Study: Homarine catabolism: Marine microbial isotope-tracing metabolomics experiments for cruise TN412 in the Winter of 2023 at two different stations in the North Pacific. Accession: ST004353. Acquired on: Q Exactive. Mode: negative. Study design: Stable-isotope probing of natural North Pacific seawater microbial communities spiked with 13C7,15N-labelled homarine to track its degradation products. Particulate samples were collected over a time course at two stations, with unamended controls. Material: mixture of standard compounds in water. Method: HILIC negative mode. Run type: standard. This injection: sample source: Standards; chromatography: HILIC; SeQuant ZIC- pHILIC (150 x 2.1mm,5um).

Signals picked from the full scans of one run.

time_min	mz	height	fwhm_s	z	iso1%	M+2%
0.10	68.013	4.7e6	3	-	-	-
0.10	86.024	2.2e6	5	-	-	-
0.10	122.035	1.7e6	7	-	-	-
0.10	98.024	1.6e6	3	-	-	-
0.10	95.024	1.4e6	3	-	-	-
0.10	65.997	1.2e6	9	-	-	-
0.10	97.040	9.7e5	6	-	-	-
0.10	96.959	9.3e5	4	-	-	-
0.10	75.008	9.3e5	14	-	-	-
0.10	111.019	8.8e5	3	-	-	-
0.10	96.008	8.4e5	3	-	-	-
0.10	137.035	8.1e5	4	-	-	-
0.10	69.008	7.9e5	3	-	-	-
0.10	146.965	7.1e5	5	-	-	-
0.10	85.998	6.6e5	11	-	-	-
0.10	100.001	6.1e5	4	-	-	-
0.11	73.016	1.0e7	4	-	-	-
0.11	74.024	1.1e6	4	-	-	-
0.13	144.975	1.9e6	9	-	-	-
0.13	314.900	7.6e5	7	-	-	-
0.13	368.384	6.7e5	7	2	54	-
0.13	348.388	6.2e5	6	-	-	-
0.14	228.932	2.5e7	16	-	-	-
0.14	400.868	1.9e7	10	1	5	2
0.14	294.904	1.7e7	12	-	-	-
0.14	188.939	1.5e7	28	-	-	-
0.14	334.897	1.5e7	10	1	4	2
0.14	347.886	7.4e6	9	-	-	-
0.14	367.882	7.0e6	7	1	5	-
0.14	440.861	5.6e6	8	1	5	2
0.14	612.797	4.2e6	7	1	10	-
0.14	506.832	3.5e6	10	1	7	-
0.14	546.825	2.0e6	10	1	7	-
0.14	206.950	1.8e6	10	-	-	-
0.14	824.726	1.7e6	7	1	9	-
0.14	92.024	1.6e6	6	-	-	-
0.14	312.914	1.4e6	7	-	-	-
0.14	559.815	1.2e6	9	-	-	-
0.14	88.039	1.1e6	10	-	-	-
0.14	718.762	1.1e6	9	-	-	-
0.14	665.780	1.1e6	9	-	-	-
0.14	579.811	1.1e6	8	-	-	-
0.14	632.793	1.0e6	8	-	-	-
0.14	80.964	9.5e5	19	-	-	-
0.14	685.776	8.6e5	7	-	-	-
0.14	401.370	6.0e5	8	-	-	-
0.14	453.850	5.8e5	7	-	-	-
0.14	484.851	5.4e5	9	-	-	-
0.16	61.987	1.9e7	18	-	-	-
0.16	105.045	1.3e6	11	-	-	-
0.19	255.233	6.4e5	435	-	-	-
0.24	80.011	1.1e6	53	-	-	-
0.24	145.983	7.4e5	50	-	-	-
0.24	92.024	5.9e5	6	-	-	-
0.32	94.979	1.2e6	60	-	-	-
0.38	121.051	1.1e6	20	-	-	-
0.40	82.029	1.5e6	68	-	-	-
0.40	81.045	1.2e6	37	1	4	-
0.40	110.035	7.7e5	14	-	-	-
0.41	116.927	1.1e6	26	-	-	-
0.62	61.987	5.2e6	20	-	-	-
0.68	120.056	1.8e6	44	-	-	-
0.68	133.051	1.0e6	30	-	-	-
0.68	111.055	7.1e5	39	-	-	-
0.69	105.045	1.4e6	44	-	-	-
0.69	107.043	1.3e6	62	-	-	-
0.69	121.051	1.3e6	30	1	6	-
0.69	130.040	1.2e6	56	-	-	-
0.69	131.035	9.8e5	25	-	-	-
0.79	110.035	6.0e5	6	-	-	-
0.80	116.927	9.9e5	38	-	-	-
0.82	81.045	9.8e5	17	1	8	-
0.83	96.056	5.5e5	78	-	-	-
0.85	82.040	2.1e6	39	-	-	-
1.00	120.056	1.4e6	17	-	-	-
1.00	121.051	1.1e6	23	-	-	-
1.02	61.987	4.8e6	14	-	-	-
1.03	83.024	5.8e6	133	-	-	-
1.03	136.051	1.3e6	96	-	-	-
1.03	123.055	8.8e5	62	-	-	-
1.03	111.055	6.6e5	19	-	-	-
1.28	61.987	4.3e6	15	-	-	-
1.29	94.979	6.6e5	17	-	-	-
1.44	149.027	1.4e6	11	-	-	-
1.44	81.045	1.3e6	20	-	-	-
1.49	120.056	1.5e6	14	-	-	-
1.49	121.051	1.1e6	14	-	-	-
1.49	130.040	1.1e6	107	-	-	-
1.49	131.035	9.4e5	70	-	-	-
1.51	105.045	1.4e6	25	-	-	-
1.51	82.029	9.4e5	19	1	6	-
1.52	61.987	3.7e6	5	-	-	-
1.55	82.040	2.2e6	65	-	-	-
1.55	81.045	1.0e6	7	-	-	-
1.55	111.055	6.6e5	39	1	6	-
1.60	116.927	8.7e5	24	-	-	-
1.61	81.045	9.8e5	6	-	-	-
1.63	61.987	3.7e6	11	-	-	-
1.64	258.150	6.3e5	23	1	20	-
1.64	261.135	5.4e5	7	1	15	-
1.70	120.056	1.4e6	5	-	-	-
1.78	65.013	2.3e6	157	-	-	-
1.78	120.056	1.4e6	7	-	-	-
1.78	247.119	1.3e6	7	1	12	-
1.78	107.043	1.2e6	77	-	-	-
1.78	82.029	9.8e5	45	-	-	-
1.78	110.035	7.2e5	114	-	-	-
1.79	61.987	3.6e6	4	-	-	-
1.79	107.049	2.5e6	8	1	8	-
1.79	81.045	1.0e6	13	1	7	-
1.79	136.051	9.7e5	20	-	-	-
1.81	281.053	5.2e6	9	1	10	10
1.81	149.027	1.9e6	9	1	11	4
1.81	99.008	5.3e5	7	-	-	-
1.84	94.979	6.6e5	33	-	-	-
1.96	233.103	7.4e5	7	1	14	-
1.96	94.979	6.6e5	5	-	-	-
1.98	61.987	3.7e6	5	-	-	-
2.05	61.987	3.5e6	4	-	-	-
2.05	163.076	7.7e5	10	1	12	-
2.10	81.045	1.2e6	23	-	-	-
2.10	68.013	1.1e6	9	-	-	-
2.11	132.056	2.3e6	201	-	-	-
2.11	171.048	2.2e6	7	1	11	-
2.11	105.045	1.3e6	39	-	-	-
2.11	121.051	1.3e6	71	-	-	-
2.11	205.036	1.2e6	7	1	11	9
2.11	136.051	1.0e6	41	-	-	-
2.11	123.055	9.5e5	76	-	-	-
2.11	122.035	6.6e5	85	-	-	-
2.11	111.055	6.5e5	43	1	5	-
2.13	61.987	3.8e6	5	-	-	-
2.13	120.056	1.7e6	33	-	-	-
2.13	175.097	9.7e5	6	1	9	-
2.16	137.023	3.6e7	5	1	8	1
2.16	93.033	1.6e7	5	1	7	-
2.16	122.967	1.5e6	11	-	-	-
2.22	91.021	2.2e6	6	1	3	3
2.22	73.028	6.8e5	6	-	-	-
2.28	99.008	4.6e7	4	1	4	-
2.28	145.050	1.9e7	4	1	6	1
2.28	161.081	1.3e7	4	1	8	-
2.28	147.011	9.1e6	4	1	6	4
2.28	101.023	6.4e6	5	1	4	-
2.28	217.072	8.8e5	4	-	-	-
2.28	237.124	5.2e5	5	-	-	-
2.29	100.985	9.1e5	7	-	-	-
2.31	131.070	7.0e6	5	1	7	-
2.31	101.060	1.4e6	5	-	-	-
2.31	85.028	8.1e5	6	-	-	-
2.32	116.927	8.3e5	39	-	-	-
2.32	76.987	6.8e5	4	-	-	-
2.34	122.967	1.1e6	16	-	-	-
2.42	61.987	3.7e6	7	-	-	-
2.48	81.045	1.1e6	12	-	-	-
2.48	82.029	9.4e5	20	-	-	-
2.54	61.987	4.3e6	7	-	-	-
2.54	147.065	1.4e6	15	1	7	3
2.54	100.985	7.4e5	19	-	-	-
2.60	61.987	4.5e6	4	-	-	-
2.60	122.967	9.3e5	17	-	-	-
2.62	81.045	9.3e5	10	-	-	-
2.69	149.027	3.1e6	45	-	-	-
2.75	116.927	6.0e5	16	-	-	-
2.78	81.045	8.7e5	4	-	-	-
2.81	120.056	1.6e6	39	-	-	-
2.81	123.055	8.6e5	73	-	-	-
2.81	122.035	6.1e5	18	-	-	-
2.84	105.045	1.2e6	28	-	-	-
2.84	121.051	1.1e6	31	-	-	-
2.86	82.040	2.0e6	15	-	-	-
2.89	121.029	5.8e5	26	-	-	-
2.98	125.035	2.0e6	36	1	6	-
3.01	82.040	2.0e6	38	-	-	-
3.01	81.045	1.2e6	25	-	-	-
3.01	105.045	1.1e6	13	-	-	-
3.04	94.979	1.0e6	66	-	-	-
3.04	116.927	5.4e5	38	-	-	-
3.09	121.029	5.3e5	15	-	-	-
3.12	105.045	1.2e6	4	-	-	-
3.12	103.039	8.3e5	37	-	-	-
3.15	120.056	1.3e6	5	-	-	-
3.15	130.040	9.4e5	38	-	-	-
3.16	131.035	5.7e5	8	-	-	-
3.30	81.045	9.3e5	13	-	-	-
3.32	105.045	1.1e6	5	-	-	-
3.32	121.051	9.3e5	7	-	-	-
3.32	131.035	6.0e5	7	-	-	-
3.38	94.979	1.1e6	22	-	-	-
3.45	138.066	6.9e5	35	1	8	-
3.45	108.056	5.6e5	55	-	-	-
3.48	134.046	5.9e5	6	-	-	-
3.53	120.056	1.5e6	9	-	-	-
3.55	105.045	1.3e6	14	-	-	-
3.55	131.035	8.2e5	13	-	-	-
3.61	131.035	5.8e5	7	-	-	-
3.67	99.008	1.7e6	49	-	-	-
3.68	122.967	7.1e5	38	-	-	-
3.73	131.035	6.9e5	5	-	-	-
3.81	132.056	2.1e6	16	-	-	-
3.81	120.056	1.3e6	12	-	-	-
3.81	105.045	1.3e6	18	-	-	-
3.81	107.043	1.1e6	39	-	-	-
3.81	81.045	1.0e6	9	-	-	-
3.81	68.013	1.0e6	85	-	-	-
3.81	111.055	6.5e5	13	1	10	-
3.82	82.029	8.3e5	21	-	-	-
3.82	122.035	6.2e5	45	1	7	-
3.84	100.984	5.9e5	13	-	-	-
3.90	120.056	1.2e6	7	-	-	-
3.93	134.046	2.7e6	31	-	-	-
3.93	103.039	8.0e5	16	-	-	-
3.96	132.056	1.7e6	11	-	-	-
3.96	111.055	6.4e5	14	-	-	-
3.99	87.044	7.5e5	31	1	5	-
4.06	81.045	1.2e6	18	1	5	-
4.06	120.056	1.2e6	10	-	-	-
4.40	248.973	1.8e7	501	1	2	-
4.40	107.035	1.2e7	4	1	4	-
4.40	61.987	8.6e6	124	-	-	-
4.40	109.040	4.4e6	31	-	-	-
4.40	132.056	4.3e6	7	1	7	-
4.40	121.051	3.4e6	4	1	4	-
4.40	145.051	3.1e6	6	1	9	6
4.40	82.040	3.0e6	25	-	-	-
4.40	120.056	2.4e6	21	1	6	6
4.40	228.932	2.3e6	4	-	-	-
4.40	188.939	2.3e6	4	-	-	-
4.40	133.051	2.2e6	5	-	-	-
4.40	118.040	2.2e6	7	1	9	5
4.40	122.967	2.0e6	4	-	-	-
4.40	131.035	2.0e6	7	-	-	-
4.40	134.035	1.8e6	5	1	8	-
4.40	162.959	1.8e6	4	-	-	-
4.40	163.062	1.8e6	6	1	5	-
4.40	105.045	1.6e6	39	-	-	-
4.40	148.051	1.6e6	7	1	8	-
4.40	130.040	1.6e6	31	-	-	-
4.40	157.051	1.5e6	7	1	7	-
4.40	147.067	1.4e6	7	1	7	-
4.40	136.051	1.4e6	12	1	7	-
4.40	81.045	1.3e6	22	-	-	-
4.40	175.062	1.3e6	4	-	-	-
4.40	294.904	1.3e6	4	-	-	-
4.40	90.009	1.2e6	6	-	-	-
4.40	122.035	1.2e6	7	-	-	-
4.40	135.067	1.2e6	4	-	-	-
4.40	159.067	1.2e6	8	1	7	-
4.40	124.051	1.1e6	7	1	6	-
4.40	100.985	1.0e6	71	-	-	-
4.40	334.896	9.8e5	4	-	-	-
4.40	177.078	8.9e5	7	1	7	-
4.40	400.868	8.7e5	4	-	-	-
4.40	146.071	8.1e5	7	-	-	-
4.40	172.062	8.0e5	7	1	7	-
4.40	162.067	7.3e5	19	-	-	-
4.40	200.094	7.2e5	4	-	-	-
4.40	173.083	6.6e5	7	1	11	-
4.40	166.957	6.2e5	4	-	-	-
4.40	225.089	6.0e5	4	-	-	-
4.40	202.073	5.9e5	4	-	-	-
4.40	133.040	5.9e5	4	-	-	-
4.40	134.071	5.8e5	11	-	-	-
4.40	149.046	5.8e5	19	-	-	-
4.40	160.062	5.8e5	4	-	-	-
4.40	121.040	5.6e5	16	-	-	-
4.40	161.046	5.4e5	4	-	-	-
4.40	116.024	5.3e5	18	-	-	-
4.43	135.944	1.3e6	46	1	5	37
4.55	136.051	7.7e5	5	-	-	-
4.66	122.967	6.3e5	134	-	-	-
4.70	82.040	2.4e6	16	-	-	-
4.70	81.045	1.2e6	24	-	-	-
4.70	136.051	1.0e6	44	-	-	-
4.70	82.029	1.0e6	80	-	-	-
4.70	111.055	7.1e5	54	-	-	-
4.78	61.987	4.8e6	6	-	-	-
4.81	135.030	2.1e6	18	1	6	-
5.01	105.045	1.2e6	16	-	-	-
5.05	82.040	2.0e6	12	-	-	-
5.07	134.046	6.2e5	5	-	-	-
5.13	61.987	3.9e6	10	-	-	-
5.13	87.044	7.4e5	44	1	7	-
5.25	120.056	1.6e6	27	-	-	-
5.25	105.045	1.3e6	20	-	-	-
5.25	81.045	9.9e5	18	-	-	-
5.25	96.056	5.9e5	42	-	-	-
5.26	61.987	3.5e6	9	-	-	-
5.28	61.017	6.2e5	4	-	-	-
5.34	134.046	4.5e6	20	1	6	-
5.46	120.056	1.8e6	24	-	-	-
5.46	130.040	1.3e6	31	-	-	-
5.53	105.045	1.4e6	22	-	-	-
5.55	121.051	1.3e6	41	-	-	-
5.58	126.904	2.1e7	12	-	-	-
5.59	121.051	8.1e5	4	-	-	-
5.68	137.940	8.3e5	16	-	-	-
5.71	82.029	9.0e5	11	-	-	-
5.71	65.997	6.5e5	15	-	-	-
5.73	135.944	2.2e6	35	-	-	-
5.73	112.051	2.0e6	19	-	-	-
5.74	73.028	4.7e6	27	1	4	-
5.74	137.940	8.6e5	17	-	-	-
5.79	61.987	3.3e6	39	-	-	-
6.03	105.045	1.2e6	12	-	-	-
6.15	102.027	5.4e5	19	-	-	-
6.25	120.056	1.5e6	11	-	-	-
6.25	105.045	1.3e6	16	-	-	-
6.25	121.051	1.2e6	28	-	-	-
6.25	136.051	9.9e5	9	-	-	-
6.25	111.055	6.6e5	16	-	-	-
6.26	82.029	9.9e5	25	1	5	-
6.29	68.013	1.1e6	25	-	-	-
6.31	110.035	7.8e5	24	-	-	-
6.37	102.027	5.8e5	9	-	-	-
6.47	106.040	2.8e7	8	1	5	1
6.47	107.035	7.1e6	5	1	5	-
6.47	132.056	4.1e6	5	1	6	2
6.47	91.029	3.6e6	9	1	7	-
6.47	61.987	2.7e6	18	-	-	-
6.47	121.051	2.6e6	5	1	6	-
6.47	120.056	2.4e6	5	-	-	-
6.47	145.051	2.3e6	5	1	7	-
6.47	82.040	2.3e6	8	1	3	-
6.47	118.040	2.0e6	5	-	-	-
6.47	105.045	1.9e6	6	-	-	-
6.47	131.035	1.9e6	4	1	6	-
6.47	133.051	1.9e6	5	1	5	21
6.47	92.024	1.8e6	9	-	-	-
6.47	171.067	1.7e6	5	1	10	-
6.47	130.040	1.7e6	5	-	-	-
6.47	157.051	1.7e6	4	1	7	-
6.47	147.067	1.5e6	5	1	7	6
6.47	134.035	1.5e6	5	1	6	-
6.47	163.062	1.4e6	5	1	9	-
6.47	136.051	1.2e6	9	1	5	-
6.47	150.066	1.2e6	8	1	5	-
6.47	159.067	1.1e6	7	1	9	-
6.47	175.062	1.1e6	4	-	-	-
6.47	81.045	1.1e6	8	-	-	-
6.47	146.072	1.1e6	4	1	11	11
6.47	123.055	1.0e6	26	-	-	-
6.47	122.035	9.9e5	6	-	-	-
6.47	90.009	9.6e5	5	-	-	-
6.47	124.051	9.3e5	6	-	-	-
6.47	135.067	9.3e5	4	-	-	-
6.47	186.078	9.0e5	6	-	-	-
6.47	144.056	8.9e5	4	-	-	-
6.47	177.078	8.2e5	4	-	-	-
6.47	66.009	7.9e5	5	-	-	-
6.47	198.078	7.3e5	4	-	-	-
6.47	172.062	6.9e5	5	-	-	-
6.47	162.067	6.8e5	5	-	-	-
6.47	189.078	6.8e5	5	-	-	-
6.47	108.056	6.7e5	7	-	-	-
6.47	95.024	6.7e5	10	-	-	-
6.47	173.083	6.5e5	5	-	-	-
6.47	200.094	6.2e5	4	-	-	-
6.47	133.040	5.9e5	4	-	-	-
6.47	111.055	5.8e5	8	-	-	-
6.47	134.071	5.7e5	5	-	-	-
6.47	138.066	5.5e5	9	-	-	-
6.47	202.073	5.3e5	4	-	-	-
6.47	225.089	5.3e5	4	-	-	-
6.47	161.083	5.2e5	5	-	-	-
6.66	121.051	1.0e6	7	-	-	-
6.69	61.987	2.5e6	33	-	-	-
6.70	94.979	2.3e6	239	-	-	-
6.95	133.051	7.6e5	20	-	-	-
7.02	121.051	9.9e5	21	-	-	-
7.07	82.040	1.6e6	27	-	-	-
7.07	92.024	1.2e6	5	1	5	-
7.07	81.045	8.7e5	28	-	-	-
7.07	118.040	6.5e5	33	-	-	-
7.07	65.997	6.2e5	13	-	-	-
7.08	83.013	5.4e5	14	-	-	-
7.13	82.029	9.4e5	14	-	-	-
7.13	133.051	9.1e5	12	-	-	-
7.13	131.035	8.3e5	21	-	-	-
7.14	61.987	2.7e6	6	-	-	-
7.19	132.056	2.1e6	31	-	-	-
7.31	166.054	1.9e6	537	-	-	-
7.36	101.023	1.9e8	39	1	4	1
7.36	62.996	4.5e6	1415	-	-	-
7.36	61.987	3.0e6	6	-	-	-
7.37	83.013	1.0e6	37	-	-	-
7.39	106.040	1.5e7	26	1	5	-
7.39	91.029	2.2e6	16	-	-	-
7.39	132.056	2.2e6	9	-	-	-
7.40	83.024	3.4e6	21	-	-	-
7.42	61.996	6.2e5	666	-	-	-
7.45	61.987	3.0e6	12	-	-	-
7.48	147.067	5.8e5	27	-	-	-
7.54	182.049	1.5e6	14	1	8	5
7.54	95.951	7.1e5	12	-	-	-
7.56	100.039	8.4e5	43	-	-	-
7.56	122.975	7.0e5	14	-	-	-
7.57	130.040	9.8e5	19	-	-	-
7.59	91.029	2.0e6	12	-	-	-
7.59	120.056	1.3e6	26	-	-	-
